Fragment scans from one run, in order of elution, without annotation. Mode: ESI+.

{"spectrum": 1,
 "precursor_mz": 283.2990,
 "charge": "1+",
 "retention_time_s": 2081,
 "mass": [142.0331, 88.1021, 54.9470],
 "intensity": [100, 36, 10]}

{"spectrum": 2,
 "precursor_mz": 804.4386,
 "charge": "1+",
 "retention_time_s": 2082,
 "mass": [621.4581, 427.3300, 745.5530, 184.0980, 607.4550, 147.0260, 495.3271, 551.3340, 86.0260, 599.5810],
 "intensity": [100, 32, 26, 24, 17, 16, 14, 12, 11, 9]}

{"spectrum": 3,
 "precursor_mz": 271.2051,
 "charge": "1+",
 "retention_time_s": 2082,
 "mass": [141.9770, 130.0880, 88.0391, 109.0340, 253.1631, 57.0360, 147.1300, 99.0730, 71.0171, 197.1070],
 "intensity": [100, 39, 34, 31, 29, 27, 24, 16, 16, 16]}

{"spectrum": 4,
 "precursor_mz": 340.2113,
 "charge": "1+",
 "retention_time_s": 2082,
 "mass": [56.9260, 210.1520, 97.0400, 88.0670, 249.0920, 111.0380, 102.0371, 110.0321, 182.1000, 112.0250],
 "intensity": [100, 68, 51, 46, 37, 37, 37, 34, 31, 31]}

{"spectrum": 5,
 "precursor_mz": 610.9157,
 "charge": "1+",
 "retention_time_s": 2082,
 "mass": [356.1100, 355.1030, 592.6251, 510.7890, 269.1731, 468.8141, 239.0880, 384.7390, 514.8410, 298.2380],
 "intensity": [100, 58, 30, 19, 18, 18, 15, 11, 11, 11]}

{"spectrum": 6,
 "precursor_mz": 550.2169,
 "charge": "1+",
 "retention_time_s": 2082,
 "mass": [384.7671, 426.8650, 468.8720, 356.8260, 510.9230, 239.0770, 241.0461, 497.1830, 227.1400, 223.0920],
 "intensity": [100, 64, 38, 26, 21, 9, 9, 7, 7, 7]}

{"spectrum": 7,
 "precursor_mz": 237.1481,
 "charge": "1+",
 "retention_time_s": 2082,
 "mass": [56.9980, 149.0050, 58.9661, 95.0810, 107.1450, 93.0920, 135.1060, 111.1070, 81.0660, 109.0660],
 "intensity": [100, 87, 84, 76, 67, 61, 60, 53, 52, 51]}

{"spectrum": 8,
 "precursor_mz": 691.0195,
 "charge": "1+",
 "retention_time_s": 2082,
 "mass": [548.8821, 630.7120, 506.8221, 508.1470, 469.5730, 511.8990, 554.0000, 539.9221, 674.3120, 229.9980],
 "intensity": [100, 62, 56, 45, 39, 38, 36, 31, 30, 30]}

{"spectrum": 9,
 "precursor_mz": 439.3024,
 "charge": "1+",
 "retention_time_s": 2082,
 "mass": [383.1790, 327.0721, 57.0271, 379.2740, 95.0111, 102.0990, 123.0551, 68.9740],
 "intensity": [100, 95, 9, 6, 4, 3, 2, 2]}

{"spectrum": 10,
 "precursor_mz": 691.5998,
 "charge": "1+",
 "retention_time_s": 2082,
 "mass": [99.0140, 186.9940, 184.1151, 549.9480, 439.3081, 631.9661, 507.7600, 503.3550, 635.4731, 648.7080],
 "intensity": [100, 94, 92, 54, 49, 47, 42, 35, 35, 34]}

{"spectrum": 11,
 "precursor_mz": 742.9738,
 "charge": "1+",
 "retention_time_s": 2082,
 "mass": [537.8930, 619.9090, 184.0211, 511.0231, 453.8361, 496.0201, 510.6950, 495.6590, 411.6680, 524.8760],
 "intensity": [100, 89, 74, 45, 43, 35, 27, 25, 23, 21]}

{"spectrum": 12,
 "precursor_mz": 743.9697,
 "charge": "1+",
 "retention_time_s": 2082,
 "mass": [286.3380, 622.8660, 540.9250, 184.0470, 513.8311, 414.8060, 456.6570, 429.8651, 498.7581, 471.7711],
 "intensity": [100, 68, 48, 46, 38, 23, 20, 18, 17, 15]}

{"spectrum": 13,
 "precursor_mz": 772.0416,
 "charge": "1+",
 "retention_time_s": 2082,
 "mass": [239.0981, 225.0270, 221.0640, 295.0370, 299.0530, 149.0520, 184.1651, 711.9280, 369.0351, 510.9301],
 "intensity": [100, 74, 59, 58, 40, 32, 32, 24, 22, 17]}

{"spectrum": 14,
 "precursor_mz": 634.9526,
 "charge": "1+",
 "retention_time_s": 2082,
 "mass": [617.7520, 266.2541, 267.2640, 369.4120, 368.4380, 284.3460, 469.8430, 553.9301, 285.2980, 511.8760],
 "intensity": [100, 83, 75, 28, 26, 14, 13, 11, 10, 9]}

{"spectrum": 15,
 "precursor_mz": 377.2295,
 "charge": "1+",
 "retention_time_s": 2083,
 "mass": [336.1851, 102.1090, 105.0930, 179.0440, 335.3421, 135.0610, 343.3101, 70.9450, 318.3191, 129.0170],
 "intensity": [100, 44, 22, 22, 16, 15, 15, 11, 10, 9]}

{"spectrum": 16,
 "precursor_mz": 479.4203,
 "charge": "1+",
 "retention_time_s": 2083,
 "mass": [142.0410, 302.1100, 227.0850, 301.0830, 222.9850, 372.2600, 88.0461, 240.1430, 228.1891, 297.9741],
 "intensity": [100, 18, 18, 17, 16, 14, 14, 13, 13, 12]}

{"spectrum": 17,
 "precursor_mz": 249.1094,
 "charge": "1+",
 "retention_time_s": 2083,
 "mass": [161.0220, 193.1261, 231.1190, 133.0490, 117.9790, 149.0871, 137.0860, 109.0880, 119.1060, 146.9970],
 "intensity": [100, 85, 45, 44, 39, 34, 30, 28, 26, 23]}

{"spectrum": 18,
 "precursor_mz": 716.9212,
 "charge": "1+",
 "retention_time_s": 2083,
 "mass": [511.9220, 427.8460, 579.9100, 385.6541, 469.8110, 607.0690, 543.8320, 515.7921, 384.6810, 484.7951],
 "intensity": [100, 93, 79, 78, 55, 55, 54, 54, 46, 45]}

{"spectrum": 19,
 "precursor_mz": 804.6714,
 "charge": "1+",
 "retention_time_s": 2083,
 "mass": [621.5200, 184.0830, 745.4951, 427.2841, 804.6640, 147.0360, 599.5850, 86.0780, 369.3420, 495.2740],
 "intensity": [100, 46, 37, 27, 25, 24, 12, 12, 9, 8]}

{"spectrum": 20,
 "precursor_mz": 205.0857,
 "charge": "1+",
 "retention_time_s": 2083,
 "mass": [150.1001, 188.1750, 148.9980, 54.9861, 132.8251, 177.8920, 88.0440, 93.1120, 135.0380, 119.0320],
 "intensity": [100, 37, 35, 24, 22, 22, 22, 22, 22, 20]}

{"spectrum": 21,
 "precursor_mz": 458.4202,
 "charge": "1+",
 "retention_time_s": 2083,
 "mass": [127.1141, 308.3130, 181.0661, 203.1361, 199.0621, 109.0490, 423.1300, 88.0630, 315.2340, 358.4350],
 "intensity": [100, 45, 45, 43, 24, 23, 10, 9, 8, 7]}

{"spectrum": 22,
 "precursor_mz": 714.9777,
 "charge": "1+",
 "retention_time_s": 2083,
 "mass": [509.9530, 425.7850, 577.8881, 467.9220, 513.7881, 605.0220, 383.9650, 482.8860, 355.7220, 541.9390],
 "intensity": [100, 90, 76, 65, 46, 45, 40, 39, 34, 32]}

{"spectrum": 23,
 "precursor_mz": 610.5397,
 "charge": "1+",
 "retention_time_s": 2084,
 "mass": [577.5240, 313.3310, 339.1320, 380.7141, 355.0540, 95.0160, 83.0101, 239.2100, 109.1220, 299.0780],
 "intensity": [100, 88, 49, 19, 13, 13, 11, 11, 11, 11]}

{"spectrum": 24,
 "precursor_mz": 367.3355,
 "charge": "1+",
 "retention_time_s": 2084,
 "mass": [197.0531, 159.0120, 58.8951, 95.1030, 81.0120, 133.0690, 56.9900, 71.0570, 111.1340, 68.9581],
 "intensity": [100, 14, 11, 11, 10, 9, 9, 7, 7, 6]}

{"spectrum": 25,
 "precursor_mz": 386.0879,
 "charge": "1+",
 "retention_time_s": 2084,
 "mass": [357.7840, 225.9641, 224.9910, 240.0240, 222.1171, 91.0720, 149.0480, 74.0060, 245.0400, 296.0170],
 "intensity": [100, 53, 40, 24, 20, 17, 15, 13, 13, 12]}

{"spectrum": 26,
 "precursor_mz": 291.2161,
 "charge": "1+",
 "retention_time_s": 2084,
 "mass": [291.2161, 121.0080, 197.0680, 273.0980, 123.0630, 56.9600, 105.0020, 95.0260, 213.0970, 109.0320],
 "intensity": [100, 60, 28, 25, 24, 21, 20, 19, 14, 13]}

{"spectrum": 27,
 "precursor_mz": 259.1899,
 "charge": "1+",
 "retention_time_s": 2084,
 "mass": [149.0971, 122.8690, 175.0291, 101.0021, 217.0551, 203.0940, 110.9750, 189.0240, 147.0810, 109.1240],
 "intensity": [100, 95, 94, 91, 86, 83, 74, 74, 68, 66]}

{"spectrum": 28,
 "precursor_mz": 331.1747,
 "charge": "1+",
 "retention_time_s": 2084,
 "mass": [98.9751, 229.0771, 270.8400, 271.1830, 107.9830, 313.1111, 71.0250, 56.9271, 109.0430, 149.0020],
 "intensity": [100, 47, 22, 18, 14, 12, 10, 9, 7, 6]}

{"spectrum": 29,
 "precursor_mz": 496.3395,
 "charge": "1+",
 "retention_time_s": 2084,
 "mass": [184.0401, 104.0391, 496.3430, 440.2440, 478.3720, 384.1590, 86.0680, 328.1610, 383.2000, 313.3120],
 "intensity": [100, 66, 50, 25, 15, 12, 4, 4, 3, 3]}

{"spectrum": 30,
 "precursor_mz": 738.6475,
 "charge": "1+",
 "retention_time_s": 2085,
 "mass": [184.0491, 185.0060, 86.0680, 683.4711, 124.9900],
 "intensity": [100, 18, 3, 3, 3]}

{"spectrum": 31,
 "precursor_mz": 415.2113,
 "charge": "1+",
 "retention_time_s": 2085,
 "mass": [119.0421, 120.0800, 202.0400, 73.0330, 111.0250, 73.9750, 346.0981, 345.7951, 85.0230, 90.9350],
 "intensity": [100, 70, 7, 6, 5, 5, 5, 5, 4, 4]}

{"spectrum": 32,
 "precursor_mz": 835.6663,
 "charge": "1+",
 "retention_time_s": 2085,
 "mass": [184.0571, 652.6931, 776.6520, 86.0670, 185.0441, 146.9690, 652.2971, 315.3411, 775.4100, 575.6110],
 "intensity": [100, 60, 36, 14, 13, 6, 4, 3, 3, 2]}

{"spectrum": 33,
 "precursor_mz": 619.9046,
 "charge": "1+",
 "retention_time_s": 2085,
 "mass": [265.2631, 264.2380, 537.8910, 495.7850, 510.7710, 426.6720, 453.8050, 468.7670, 387.6990, 471.7961],
 "intensity": [100, 92, 66, 47, 44, 43, 42, 30, 29, 28]}

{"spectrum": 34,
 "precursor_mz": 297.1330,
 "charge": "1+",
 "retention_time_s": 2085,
 "mass": [227.0500, 225.0181, 54.9130, 56.9391, 81.0830, 73.0270, 91.0460, 282.9451, 95.0311, 97.1040],
 "intensity": [100, 58, 56, 46, 28, 27, 21, 21, 20, 18]}

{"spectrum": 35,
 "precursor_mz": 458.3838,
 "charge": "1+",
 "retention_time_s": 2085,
 "mass": [127.1561, 181.1281, 203.1040, 199.0860, 153.0760, 308.2660, 441.0101, 109.1451, 315.2670, 88.0270],
 "intensity": [100, 46, 42, 29, 20, 18, 13, 12, 11, 11]}

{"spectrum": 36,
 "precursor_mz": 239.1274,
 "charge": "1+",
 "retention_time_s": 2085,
 "mass": [239.1290, 221.0630, 91.0891, 72.9611, 56.9671, 45.0050, 104.9830, 123.1411, 133.0000, 95.0870],
 "intensity": [100, 57, 41, 29, 25, 23, 19, 13, 12, 12]}

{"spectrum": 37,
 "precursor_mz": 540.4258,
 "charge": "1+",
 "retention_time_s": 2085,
 "mass": [340.2920, 283.2130, 123.1640, 284.1711, 132.9730, 102.0631, 522.4800, 225.2281, 239.1210, 114.0611],
 "intensity": [100, 18, 18, 11, 9, 7, 6, 6, 5, 5]}

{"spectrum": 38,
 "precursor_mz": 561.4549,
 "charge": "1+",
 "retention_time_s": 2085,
 "mass": [307.0750, 267.0440, 283.2140, 279.0930, 239.0221, 271.1060, 531.6210, 308.7101, 531.2070, 95.0870],
 "intensity": [100, 28, 15, 13, 12, 11, 8, 7, 7, 7]}

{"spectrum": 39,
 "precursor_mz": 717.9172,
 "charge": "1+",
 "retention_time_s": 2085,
 "mass": [512.8690, 470.8911, 428.7810, 580.9600, 386.6950, 607.9520, 516.8220, 485.8170, 593.8800, 358.8390],
 "intensity": [100, 90, 82, 74, 68, 66, 39, 34, 34, 29]}

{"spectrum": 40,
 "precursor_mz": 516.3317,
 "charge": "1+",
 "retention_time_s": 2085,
 "mass": [102.0771, 119.0560, 355.1601, 327.1381, 85.0070, 463.0470, 56.9531, 94.9701, 499.1340, 89.0211],
 "intensity": [100, 28, 25, 22, 10, 6, 6, 6, 6, 6]}

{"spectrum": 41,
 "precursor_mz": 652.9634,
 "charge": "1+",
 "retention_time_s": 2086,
 "mass": [552.9711, 510.8990, 526.0170, 426.9120, 468.8230, 264.2600, 384.6620, 634.7230, 483.6971, 441.7730],
 "intensity": [100, 71, 54, 44, 44, 34, 29, 29, 23, 20]}

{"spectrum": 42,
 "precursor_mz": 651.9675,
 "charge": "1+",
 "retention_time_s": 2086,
 "mass": [264.2931, 265.2501, 278.2831, 633.7040, 279.2761, 551.9280, 509.9441, 615.6130, 283.3240, 467.9520],
 "intensity": [100, 80, 38, 34, 27, 26, 15, 15, 11, 11]}

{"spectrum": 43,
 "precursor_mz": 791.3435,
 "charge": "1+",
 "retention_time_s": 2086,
 "mass": [184.1461, 315.3330, 314.3560, 775.3181, 86.0860, 609.5261, 264.1850, 651.6851, 315.7730, 668.6400],
 "intensity": [100, 31, 14, 12, 6, 5, 5, 4, 3, 2]}

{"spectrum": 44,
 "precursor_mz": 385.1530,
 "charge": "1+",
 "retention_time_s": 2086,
 "mass": [227.0480, 225.0461, 358.8470, 223.0680, 239.0230, 301.0170, 148.9891, 166.9570, 331.1660, 297.1570],
 "intensity": [100, 44, 41, 31, 26, 25, 25, 23, 21, 20]}

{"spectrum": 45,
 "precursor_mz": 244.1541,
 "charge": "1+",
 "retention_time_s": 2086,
 "mass": [83.0550, 54.9061, 159.9830, 73.0120, 215.9940, 112.0270, 187.9980, 226.1251, 163.0990, 169.9741],
 "intensity": [100, 85, 27, 22, 12, 8, 8, 7, 6, 5]}

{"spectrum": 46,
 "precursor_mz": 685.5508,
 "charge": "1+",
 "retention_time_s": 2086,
 "mass": [468.3990, 440.4550, 570.6071, 439.3830, 467.4660, 95.1200, 496.3880, 183.1170, 184.0700, 81.0751],
 "intensity": [100, 66, 56, 34, 32, 11, 11, 9, 8, 8]}

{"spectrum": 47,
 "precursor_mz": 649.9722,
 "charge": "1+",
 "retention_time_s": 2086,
 "mass": [507.9550, 549.9520, 264.2411, 522.8981, 465.8480, 381.8511, 550.3600, 265.2341, 631.8151, 441.8051],
 "intensity": [100, 88, 73, 65, 62, 37, 36, 32, 31, 27]}

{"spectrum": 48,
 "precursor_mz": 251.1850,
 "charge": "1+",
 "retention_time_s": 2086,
 "mass": [58.8910, 235.2531, 56.9490, 234.1680, 195.9800, 101.0230, 60.0500, 224.0321, 234.8840, 149.0590],
 "intensity": [100, 80, 53, 52, 44, 43, 41, 29, 27, 24]}

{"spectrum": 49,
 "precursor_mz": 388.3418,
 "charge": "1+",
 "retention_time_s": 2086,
 "mass": [129.0531, 110.9790, 147.0410, 101.0141, 56.9690, 355.1170, 71.0540, 284.9340, 90.9360, 227.0630],
 "intensity": [100, 61, 44, 25, 16, 15, 13, 6, 6, 6]}

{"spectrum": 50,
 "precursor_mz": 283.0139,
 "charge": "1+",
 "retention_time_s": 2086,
 "mass": [142.0291, 88.0660, 54.9561, 57.0031],
 "intensity": [100, 38, 11, 3]}

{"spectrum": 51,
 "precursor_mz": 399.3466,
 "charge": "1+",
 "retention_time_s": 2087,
 "mass": [267.1350, 249.2400, 277.1010, 56.9851, 356.7050, 358.7670, 88.0520, 372.9391, 295.1270, 129.0380],
 "intensity": [100, 92, 81, 72, 67, 55, 53, 50, 49, 43]}

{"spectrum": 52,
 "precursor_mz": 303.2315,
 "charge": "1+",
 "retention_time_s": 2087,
 "mass": [285.1990, 135.1351, 99.0730, 56.8970, 95.0201, 257.3080, 121.0050, 107.0900, 243.0780, 68.9450],
 "intensity": [100, 92, 85, 73, 52, 51, 45, 39, 38, 34]}

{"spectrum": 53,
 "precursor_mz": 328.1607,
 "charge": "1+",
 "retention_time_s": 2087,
 "mass": [239.0421, 221.0291, 224.9760, 98.9680, 56.9350, 72.9850, 90.9510, 153.0450, 293.2141, 71.0330],
 "intensity": [100, 79, 31, 23, 10, 10, 7, 5, 5, 5]}

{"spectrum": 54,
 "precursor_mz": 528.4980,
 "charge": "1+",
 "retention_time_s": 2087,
 "mass": [102.1410, 184.0241, 85.0790, 104.1200, 97.1310, 89.0590, 70.9400],
 "intensity": [100, 10, 9, 7, 3, 3, 2]}

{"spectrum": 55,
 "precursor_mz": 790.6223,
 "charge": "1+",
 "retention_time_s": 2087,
 "mass": [184.1060, 185.0450, 186.0710, 790.6251, 86.1230, 731.5421],
 "intensity": [100, 29, 12, 9, 6, 5]}

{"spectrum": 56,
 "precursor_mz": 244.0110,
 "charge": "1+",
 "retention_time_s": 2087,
 "mass": [83.0561, 54.9751, 72.9601, 159.9541, 170.1090, 163.1500, 198.1550, 188.0560, 162.0740, 216.0171],
 "intensity": [100, 79, 23, 20, 9, 8, 8, 7, 6, 6]}

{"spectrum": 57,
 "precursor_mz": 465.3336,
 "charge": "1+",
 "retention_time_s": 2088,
 "mass": [362.0690, 360.9330, 432.0700, 57.0080, 72.9600, 81.0290, 97.0590, 83.0951, 237.1640, 137.1070],
 "intensity": [100, 33, 28, 28, 25, 18, 18, 16, 16, 15]}

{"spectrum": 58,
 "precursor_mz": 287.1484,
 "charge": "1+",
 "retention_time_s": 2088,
 "mass": [99.0170, 111.0721, 69.0170, 268.9820, 56.9550, 81.0910, 161.0240, 162.9950, 149.1590, 83.1070],
 "intensity": [100, 55, 51, 40, 37, 31, 29, 23, 20, 19]}

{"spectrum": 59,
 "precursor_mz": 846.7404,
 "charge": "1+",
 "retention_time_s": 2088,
 "mass": [184.0930, 185.0531, 186.1230, 86.1200, 187.0140, 104.1270, 663.7300, 787.7300, 828.7220, 723.1490],
 "intensity": [100, 25, 13, 6, 4, 3, 3, 3, 3, 2]}

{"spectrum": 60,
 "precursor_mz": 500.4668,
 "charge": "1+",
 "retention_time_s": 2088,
 "mass": [74.0051, 203.0840, 444.2610, 102.1320, 185.0721, 138.9850, 429.3560],
 "intensity": [100, 15, 5, 5, 4, 2, 2]}

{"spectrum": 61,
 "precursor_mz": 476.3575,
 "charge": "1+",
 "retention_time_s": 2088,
 "mass": [239.0741, 299.0601, 224.9940, 221.1151, 369.1180, 295.0490, 149.0370, 167.0851, 381.3170, 281.0600],
 "intensity": [100, 94, 85, 83, 72, 72, 52, 47, 37, 15]}

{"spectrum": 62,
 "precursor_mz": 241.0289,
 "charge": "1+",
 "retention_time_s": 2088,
 "mass": [69.0190, 223.0690, 56.9841, 54.9950, 83.1090, 105.1050, 108.9810, 97.0950, 80.9911, 107.0990],
 "intensity": [100, 99, 92, 83, 73, 59, 55, 53, 43, 39]}

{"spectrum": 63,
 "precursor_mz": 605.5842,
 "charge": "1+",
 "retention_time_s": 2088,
 "mass": [346.4170, 299.2281, 570.5991, 605.5840, 264.2860, 97.0980, 225.1770, 85.0520, 81.0850, 272.1960],
 "intensity": [100, 96, 72, 41, 24, 9, 6, 6, 6, 5]}

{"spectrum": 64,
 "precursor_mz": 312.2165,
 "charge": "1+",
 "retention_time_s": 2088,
 "mass": [56.9630, 240.0101, 249.1591, 267.2491, 221.0800, 222.0580, 239.0461, 165.1151, 149.1080, 73.0810],
 "intensity": [100, 79, 78, 62, 56, 41, 41, 31, 30, 27]}

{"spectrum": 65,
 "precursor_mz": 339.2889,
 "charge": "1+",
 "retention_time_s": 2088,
 "mass": [97.0851, 56.9791, 69.0700, 83.0781, 95.0741, 283.2000, 71.0450, 322.3080, 109.1100, 111.0761],
 "intensity": [100, 93, 91, 89, 76, 75, 63, 47, 46, 45]}

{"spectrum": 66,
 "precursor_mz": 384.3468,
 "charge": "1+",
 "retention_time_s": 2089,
 "mass": [356.6750, 59.0340, 328.1230, 56.9670, 123.0511, 202.1690, 327.2470, 326.8801, 338.4000, 68.9870],
 "intensity": [100, 23, 21, 17, 12, 12, 10, 9, 8, 8]}

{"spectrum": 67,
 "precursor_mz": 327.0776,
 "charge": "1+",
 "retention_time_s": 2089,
 "mass": [239.0311, 221.0840, 99.0011, 225.0981, 56.9030, 154.0360, 109.0541, 234.0100, 73.0531, 85.0081],
 "intensity": [100, 76, 40, 30, 28, 22, 15, 10, 8, 8]}

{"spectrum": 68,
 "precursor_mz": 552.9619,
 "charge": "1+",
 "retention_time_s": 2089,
 "mass": [384.7640, 426.8400, 468.8350, 356.6830, 510.9410, 383.7380, 239.1591, 497.2510, 223.1900, 240.0690],
 "intensity": [100, 70, 39, 39, 16, 10, 8, 7, 6, 5]}

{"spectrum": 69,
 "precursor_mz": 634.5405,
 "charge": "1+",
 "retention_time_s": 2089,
 "mass": [266.2280, 265.2920, 616.6821, 264.2491, 268.3270, 368.3380, 284.1960, 337.2080, 283.1511, 279.1901],
 "intensity": [100, 66, 63, 51, 28, 16, 13, 12, 9, 9]}

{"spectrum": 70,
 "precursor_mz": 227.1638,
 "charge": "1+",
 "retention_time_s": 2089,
 "mass": [54.9431, 83.1090, 72.9670, 100.0721, 209.0370, 56.9751, 120.9930, 68.9610],
 "intensity": [100, 50, 18, 4, 2, 2, 2, 2]}

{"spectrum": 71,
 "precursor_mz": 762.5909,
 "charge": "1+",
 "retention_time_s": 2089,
 "mass": [184.0480, 185.0620, 186.0981, 86.0401],
 "intensity": [100, 26, 11, 5]}

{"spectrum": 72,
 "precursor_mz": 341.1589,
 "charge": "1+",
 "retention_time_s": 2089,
 "mass": [98.9761, 73.0141, 91.0831, 324.9820, 81.0340, 71.0560, 85.0420, 95.0800, 97.1061, 109.0381],
 "intensity": [100, 59, 56, 23, 10, 7, 7, 6, 5, 4]}

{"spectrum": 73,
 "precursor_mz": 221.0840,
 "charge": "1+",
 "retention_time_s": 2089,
 "mass": [148.9601, 72.9341, 90.9731, 93.0930, 74.9730, 177.0980, 209.0300, 97.0231, 57.0380, 95.0430],
 "intensity": [100, 14, 14, 11, 9, 9, 7, 5, 5, 4]}

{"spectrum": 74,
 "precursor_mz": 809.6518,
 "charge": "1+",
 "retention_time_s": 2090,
 "mass": [184.0901, 626.5970, 750.6160, 185.1030, 146.9030, 86.0910, 604.6270, 625.6180],
 "intensity": [100, 24, 14, 12, 8, 7, 3, 3]}

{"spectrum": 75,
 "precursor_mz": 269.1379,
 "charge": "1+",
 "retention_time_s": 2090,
 "mass": [99.0061, 57.0471, 100.0571, 70.9340, 158.1710, 54.9020, 228.0540, 82.9330, 109.0381, 95.0301],
 "intensity": [100, 81, 66, 43, 42, 40, 22, 20, 18, 17]}

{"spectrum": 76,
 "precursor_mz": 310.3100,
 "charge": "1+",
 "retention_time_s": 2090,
 "mass": [101.0070, 59.0491, 56.9560, 97.1050, 83.0480, 123.1311, 95.0780, 135.0461, 109.1411, 107.1460],
 "intensity": [100, 70, 61, 42, 26, 23, 21, 21, 20, 18]}

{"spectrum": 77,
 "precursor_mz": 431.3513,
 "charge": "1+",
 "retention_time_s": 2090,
 "mass": [166.9720, 360.9800, 165.0470, 150.9660, 57.0000, 149.0760, 217.0921, 72.9950, 95.0390, 81.0651],
 "intensity": [100, 51, 45, 36, 21, 20, 19, 18, 17, 16]}

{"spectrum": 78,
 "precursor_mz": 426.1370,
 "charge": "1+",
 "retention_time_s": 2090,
 "mass": [355.6830, 228.9091, 383.6640, 271.0220, 101.0331, 356.1681, 70.9571, 184.0211, 349.0790, 85.0120],
 "intensity": [100, 43, 34, 26, 25, 22, 12, 10, 8, 7]}

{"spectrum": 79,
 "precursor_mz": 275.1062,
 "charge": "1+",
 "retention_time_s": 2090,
 "mass": [104.9840, 197.0810, 123.0011, 257.2390, 149.1220, 165.1200, 109.1270, 111.1180, 95.0410, 57.0060],
 "intensity": [100, 63, 36, 32, 22, 20, 20, 19, 18, 16]}

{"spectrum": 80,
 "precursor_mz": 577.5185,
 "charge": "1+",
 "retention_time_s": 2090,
 "mass": [94.9950, 83.0820, 265.2990, 71.0810, 97.0490, 135.0691, 69.0800, 239.1300, 66.9571, 121.0571],
 "intensity": [100, 84, 83, 59, 59, 50, 45, 42, 42, 41]}

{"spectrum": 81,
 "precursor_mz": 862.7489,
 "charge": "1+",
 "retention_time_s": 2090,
 "mass": [183.9920, 549.5620, 563.4460, 589.4480, 591.5170, 575.4700, 279.1960, 264.0320, 95.0340, 547.4770],
 "intensity": [100, 91, 85, 82, 66, 41, 21, 21, 19, 18]}

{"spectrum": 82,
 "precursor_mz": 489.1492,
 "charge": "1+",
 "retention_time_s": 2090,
 "mass": [105.0171, 411.1340, 123.0410, 400.8010, 377.2310, 419.1070, 119.1111, 433.3161, 471.2760, 167.0441],
 "intensity": [100, 49, 41, 22, 19, 19, 15, 10, 10, 8]}

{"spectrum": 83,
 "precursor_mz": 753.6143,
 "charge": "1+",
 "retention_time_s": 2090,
 "mass": [184.0681, 184.9920, 186.0791, 570.5370, 86.1220],
 "intensity": [100, 26, 12, 8, 4]}

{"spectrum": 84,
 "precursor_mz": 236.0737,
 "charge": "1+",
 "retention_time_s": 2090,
 "mass": [219.0491, 140.9771, 95.0120, 57.0611, 180.1000, 104.0860, 76.9720, 58.0311, 104.9590, 179.0580],
 "intensity": [100, 59, 46, 30, 21, 14, 12, 11, 10, 9]}

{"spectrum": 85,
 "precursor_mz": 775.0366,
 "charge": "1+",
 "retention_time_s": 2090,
 "mass": [315.3130, 314.3050, 184.0551, 509.9351, 467.9050, 541.9150, 513.7610, 383.6860, 577.9960, 425.8230],
 "intensity": [100, 50, 14, 12, 11, 9, 7, 7, 7, 7]}

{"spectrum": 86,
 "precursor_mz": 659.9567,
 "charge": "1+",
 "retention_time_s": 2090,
 "mass": [617.9711, 493.9580, 535.6770, 264.2230, 451.7690, 536.0911, 409.7180, 509.0011, 508.6560, 466.6601],
 "intensity": [100, 96, 77, 64, 55, 55, 52, 49, 49, 42]}

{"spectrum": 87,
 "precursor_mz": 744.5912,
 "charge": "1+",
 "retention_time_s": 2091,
 "mass": [184.0961, 621.5100, 185.1600, 604.5720, 622.9440, 513.8710, 147.0800, 540.9540, 605.0410],
 "intensity": [100, 15, 14, 10, 6, 3, 3, 3, 2]}

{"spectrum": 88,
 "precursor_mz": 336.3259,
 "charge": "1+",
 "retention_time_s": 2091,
 "mass": [95.0310, 121.0450, 109.0270, 102.0760, 150.1100, 319.0440, 81.0050, 68.9700, 89.0650, 133.1480],
 "intensity": [100, 57, 54, 49, 43, 42, 41, 38, 38, 38]}

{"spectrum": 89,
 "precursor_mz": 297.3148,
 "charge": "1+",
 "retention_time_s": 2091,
 "mass": [227.0360, 57.0000, 225.0910, 282.9340, 83.0021, 54.9300, 69.0580, 97.1190, 73.0810, 91.0311],
 "intensity": [100, 47, 44, 35, 34, 32, 32, 27, 26, 25]}

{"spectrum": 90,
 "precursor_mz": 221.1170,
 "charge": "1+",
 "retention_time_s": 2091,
 "mass": [72.9981, 90.9990, 92.0250, 73.9950, 166.0360, 57.0551, 179.8880, 162.0690, 87.0700, 194.1640],
 "intensity": [100, 88, 72, 70, 19, 18, 15, 14, 14, 12]}

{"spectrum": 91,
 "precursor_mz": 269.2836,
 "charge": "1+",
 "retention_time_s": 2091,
 "mass": [99.0441, 54.9390, 57.0361, 83.0740, 69.0471, 81.0850, 125.0941, 97.1000, 70.9780, 95.0800],
 "intensity": [100, 34, 12, 8, 6, 6, 5, 5, 5, 5]}

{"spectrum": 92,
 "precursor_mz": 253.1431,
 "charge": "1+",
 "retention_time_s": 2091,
 "mass": [99.0311, 197.0760, 56.9461, 141.0490, 228.9530, 95.1090, 123.0500, 109.0151, 96.9990, 68.9700],
 "intensity": [100, 93, 91, 78, 60, 55, 44, 41, 35, 32]}

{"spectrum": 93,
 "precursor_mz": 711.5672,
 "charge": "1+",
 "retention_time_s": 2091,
 "mass": [570.6710, 522.5120, 494.3900, 412.3990, 599.4550, 440.4880, 493.3210, 411.2241, 109.0880, 468.5161],
 "intensity": [100, 42, 41, 26, 21, 20, 18, 18, 13, 12]}

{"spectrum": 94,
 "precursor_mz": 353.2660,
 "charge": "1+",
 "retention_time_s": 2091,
 "mass": [99.0621, 97.0991, 111.1520, 83.0530, 56.9620, 100.1170, 69.0660, 335.2401, 95.0760, 293.1940],
 "intensity": [100, 81, 73, 63, 58, 58, 57, 55, 42, 38]}

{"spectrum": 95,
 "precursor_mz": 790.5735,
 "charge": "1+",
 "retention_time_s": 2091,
 "mass": [184.1371, 185.1060, 186.0700, 86.0840, 731.5601, 607.5510],
 "intensity": [100, 23, 10, 5, 5, 3]}

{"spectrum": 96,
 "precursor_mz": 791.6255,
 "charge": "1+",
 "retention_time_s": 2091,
 "mass": [314.2730, 183.9841, 774.3470, 184.9990, 185.9900, 732.5440, 86.0851, 147.0231, 608.5460],
 "intensity": [100, 51, 22, 15, 10, 6, 6, 2, 2]}

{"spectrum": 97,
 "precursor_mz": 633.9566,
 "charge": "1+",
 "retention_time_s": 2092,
 "mass": [264.2480, 265.2260, 509.8800, 551.9930, 467.7890, 355.6721, 482.8250, 426.7340, 524.9451, 356.7280],
 "intensity": [100, 72, 40, 33, 33, 25, 24, 19, 18, 17]}

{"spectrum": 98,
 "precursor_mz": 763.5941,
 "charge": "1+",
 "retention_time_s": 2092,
 "mass": [184.1870, 185.0400, 186.0530, 183.8281, 187.1060, 746.2451, 124.9180],
 "intensity": [100, 32, 22, 5, 3, 3, 3]}

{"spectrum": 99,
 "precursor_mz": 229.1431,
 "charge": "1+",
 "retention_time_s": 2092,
 "mass": [100.0981, 68.9521, 108.0281, 114.1111, 54.9990, 114.9770, 83.0971, 87.9890, 95.0740, 56.9330],
 "intensity": [100, 23, 20, 19, 15, 11, 9, 9, 8, 7]}

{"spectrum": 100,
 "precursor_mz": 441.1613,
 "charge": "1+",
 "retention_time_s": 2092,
 "mass": [99.0400, 352.0781, 356.7130, 381.2931, 370.7720, 158.9510, 265.0510, 95.0841, 111.0180, 385.2380],
 "intensity": [100, 35, 16, 15, 9, 9, 8, 5, 5, 5]}

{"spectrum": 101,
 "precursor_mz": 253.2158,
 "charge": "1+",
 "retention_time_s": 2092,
 "mass": [57.0241, 98.9670, 197.0591, 95.1120, 140.9590, 81.0430, 123.0331, 179.0910, 229.0540, 109.0250],
 "intensity": [100, 100, 97, 55, 48, 45, 39, 38, 36, 34]}

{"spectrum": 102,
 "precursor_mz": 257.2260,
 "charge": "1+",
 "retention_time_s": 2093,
 "mass": [56.9571, 201.1700, 81.1040, 108.0210, 70.9930, 146.9921, 69.0290, 173.1080, 142.0821, 95.0750],
 "intensity": [100, 78, 73, 65, 58, 53, 50, 50, 42, 40]}

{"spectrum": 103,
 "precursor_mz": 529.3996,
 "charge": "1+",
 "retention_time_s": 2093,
 "mass": [184.0011, 104.0451, 511.5010, 102.0820, 86.1140, 346.3550, 258.0591],
 "intensity": [100, 66, 21, 13, 5, 3, 2]}

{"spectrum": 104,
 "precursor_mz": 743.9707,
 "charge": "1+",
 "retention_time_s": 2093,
 "mass": [620.8781, 538.8671, 496.8840, 511.8230, 454.8181, 412.7550, 469.7161, 427.6810, 578.7401, 525.8931],
 "intensity": [100, 95, 56, 53, 45, 43, 35, 34, 32, 22]}

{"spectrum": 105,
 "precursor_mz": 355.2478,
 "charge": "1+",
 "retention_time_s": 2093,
 "mass": [284.9561, 91.0141, 72.9881, 57.0331, 249.2031, 267.0850, 268.9430, 149.0090, 277.1160, 221.1700],
 "intensity": [100, 68, 61, 22, 19, 17, 13, 8, 8, 8]}

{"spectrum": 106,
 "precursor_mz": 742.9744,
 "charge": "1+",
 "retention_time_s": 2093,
 "mass": [184.0271, 537.8630, 619.8710, 510.7921, 495.8250, 453.7790, 411.6680, 468.8530, 467.8920, 425.8380],
 "intensity": [100, 87, 67, 56, 43, 33, 31, 26, 17, 15]}

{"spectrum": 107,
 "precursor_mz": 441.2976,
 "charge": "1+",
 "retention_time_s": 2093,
 "mass": [98.9970, 352.1371, 159.0180, 381.2841, 56.9510, 83.0880, 341.2820, 81.0040, 385.1381, 180.9370],
 "intensity": [100, 44, 17, 15, 9, 8, 8, 8, 7, 6]}

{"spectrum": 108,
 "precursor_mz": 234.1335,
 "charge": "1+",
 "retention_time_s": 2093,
 "mass": [173.0921, 217.1140, 111.1000, 155.1010, 83.0391, 129.0611, 178.0940, 101.0760, 56.9820, 199.0630],
 "intensity": [100, 93, 70, 67, 13, 11, 10, 10, 10, 10]}

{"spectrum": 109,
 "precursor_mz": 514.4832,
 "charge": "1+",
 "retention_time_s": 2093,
 "mass": [88.0770, 384.8570, 356.6950, 514.4900, 426.6780, 100.0640, 458.2820, 73.9961, 399.6550, 384.3480],
 "intensity": [100, 43, 43, 42, 18, 10, 9, 8, 8, 8]}

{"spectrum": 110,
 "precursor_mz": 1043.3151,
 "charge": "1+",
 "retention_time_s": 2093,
 "mass": [468.8950, 552.9551, 510.9780, 426.8990, 551.9180, 356.7710, 526.0440, 441.6870, 399.9970, 500.9531],
 "intensity": [100, 84, 57, 46, 42, 35, 24, 23, 22, 19]}

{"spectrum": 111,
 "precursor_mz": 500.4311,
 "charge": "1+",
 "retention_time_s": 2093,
 "mass": [74.0710, 158.9810, 284.7921, 381.2210, 75.0601, 445.3641, 102.1100, 201.9530, 203.0640, 412.7201],
 "intensity": [100, 29, 27, 25, 17, 16, 12, 12, 11, 11]}

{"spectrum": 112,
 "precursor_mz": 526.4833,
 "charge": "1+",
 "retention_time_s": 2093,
 "mass": [100.0500, 133.1700, 183.9430, 88.9800, 400.8611, 375.7861, 327.1971, 102.0561, 473.3881, 426.3661],
 "intensity": [100, 38, 33, 24, 23, 21, 20, 17, 15, 14]}

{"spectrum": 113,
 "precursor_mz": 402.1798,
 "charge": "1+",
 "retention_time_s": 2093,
 "mass": [99.0571, 226.0331, 224.9801, 296.1130, 240.0440, 100.0820, 171.0520, 222.0341, 239.0450, 221.1760],
 "intensity": [100, 49, 48, 44, 34, 28, 24, 23, 18, 16]}

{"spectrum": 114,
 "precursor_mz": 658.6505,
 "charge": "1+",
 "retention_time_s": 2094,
 "mass": [264.2250, 658.6431, 292.3610, 282.3181, 640.6620, 628.7030, 534.9130, 280.2010, 310.1880],
 "intensity": [100, 55, 19, 17, 6, 3, 3, 2, 2]}

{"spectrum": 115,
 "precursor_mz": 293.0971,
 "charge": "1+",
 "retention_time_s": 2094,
 "mass": [123.0330, 101.0601, 196.9420, 149.0110, 58.9570, 71.0650, 121.1440, 109.0170, 233.0970, 95.1220],
 "intensity": [100, 74, 18, 14, 11, 9, 9, 8, 7, 7]}

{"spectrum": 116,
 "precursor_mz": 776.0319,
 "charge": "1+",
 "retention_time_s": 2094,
 "mass": [510.9800, 426.8311, 542.9080, 468.8150, 715.9970, 578.9351, 514.8070, 384.7730, 606.0010, 441.7510],
 "intensity": [100, 69, 67, 58, 53, 52, 49, 45, 39, 26]}

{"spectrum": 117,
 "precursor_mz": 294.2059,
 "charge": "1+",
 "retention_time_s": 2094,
 "mass": [221.0970, 161.0950, 203.0150, 56.9541, 122.9741, 165.0161, 124.0800, 171.1631, 175.0511, 247.9890],
 "intensity": [100, 36, 34, 25, 19, 16, 12, 9, 9, 8]}

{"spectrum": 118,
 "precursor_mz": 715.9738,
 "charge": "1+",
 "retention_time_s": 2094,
 "mass": [426.7770, 510.8890, 384.7271, 579.0040, 468.8880, 542.9041, 356.8300, 483.8541, 399.8430, 606.0320],
 "intensity": [100, 88, 70, 60, 60, 52, 51, 40, 38, 34]}

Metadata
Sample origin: Homo sapiens
Mass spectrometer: Orbitrap Eclipse
Preparation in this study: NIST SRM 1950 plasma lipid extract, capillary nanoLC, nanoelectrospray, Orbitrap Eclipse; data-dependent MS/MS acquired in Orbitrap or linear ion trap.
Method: MS/MS in quadrupole linear ion trap
Material: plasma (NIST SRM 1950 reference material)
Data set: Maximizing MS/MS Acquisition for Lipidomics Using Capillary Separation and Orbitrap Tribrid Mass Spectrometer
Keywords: lipidomics, nanoLC, tribrid instrument
Repository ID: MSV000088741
